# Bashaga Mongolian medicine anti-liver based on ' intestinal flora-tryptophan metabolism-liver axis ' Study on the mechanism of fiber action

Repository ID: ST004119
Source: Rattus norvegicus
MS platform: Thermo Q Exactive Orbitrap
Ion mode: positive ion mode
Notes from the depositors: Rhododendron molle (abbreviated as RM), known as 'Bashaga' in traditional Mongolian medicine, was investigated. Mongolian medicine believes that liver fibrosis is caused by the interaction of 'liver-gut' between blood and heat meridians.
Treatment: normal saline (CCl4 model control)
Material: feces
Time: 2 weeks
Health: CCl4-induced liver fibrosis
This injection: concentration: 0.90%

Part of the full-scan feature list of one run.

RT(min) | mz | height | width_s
1.50 | 272.1720 | 5.8e5 | 8
1.50 | 143.0818 | 5.0e5 | 15
1.50 | 216.2073 | 4.8e5 | 11
1.50 | 244.1787 | 4.8e5 | 11
1.50 | 186.0875 | 4.8e5 | 15
1.50 | 204.1232 | 4.7e5 | 19
1.50 | 244.0930 | 4.4e5 | 11
1.50 | 432.1718 | 4.2e5 | 19
1.50 | 271.1292 | 4.1e5 | 8
1.50 | 229.1185 | 3.8e5 | 23
1.50 | 242.1025 | 3.8e5 | 11
1.50 | 188.1032 | 3.7e5 | 11
1.50 | 200.0921 | 3.6e5 | 13
1.50 | 172.0971 | 3.6e5 | 17
1.50 | 142.0634 | 3.4e5 | 9
1.50 | 353.2076 | 3.4e5 | 9
1.50 | 294.1547 | 3.4e5 | 8
1.50 | 271.0462 | 3.3e5 | 15
1.50 | 288.1444 | 3.3e5 | 11
1.50 | 262.1289 | 3.2e5 | 13
1.50 | 289.1397 | 3.2e5 | 11
1.50 | 172.1083 | 3.0e5 | 11
1.50 | 276.1443 | 2.8e5 | 6
1.50 | 116.1074 | 2.8e5 | 11
1.50 | 288.1557 | 2.6e5 | 8
1.50 | 287.1240 | 2.2e5 | 8
1.50 | 126.0665 | 2.2e5 | 13
1.50 | 158.0927 | 1.9e5 | 9
1.53 | 439.0536 | 3.1e5 | 11
1.53 | 246.9903 | 2.8e5 | 19
1.57 | 173.9851 | 1.3e6 | 15
1.57 | 127.9797 | 6.9e5 | 15
1.57 | 104.9639 | 5.5e5 | 13
1.57 | 125.9865 | 3.7e5 | 13
1.57 | 200.9848 | 1.5e5 | 15
1.60 | 172.9774 | 1.4e6 | 25
1.60 | 162.9928 | 2.8e5 | 17
1.60 | 159.0134 | 2.7e5 | 11
1.60 | 150.9692 | 2.5e5 | 21
1.60 | 130.9821 | 2.5e5 | 21
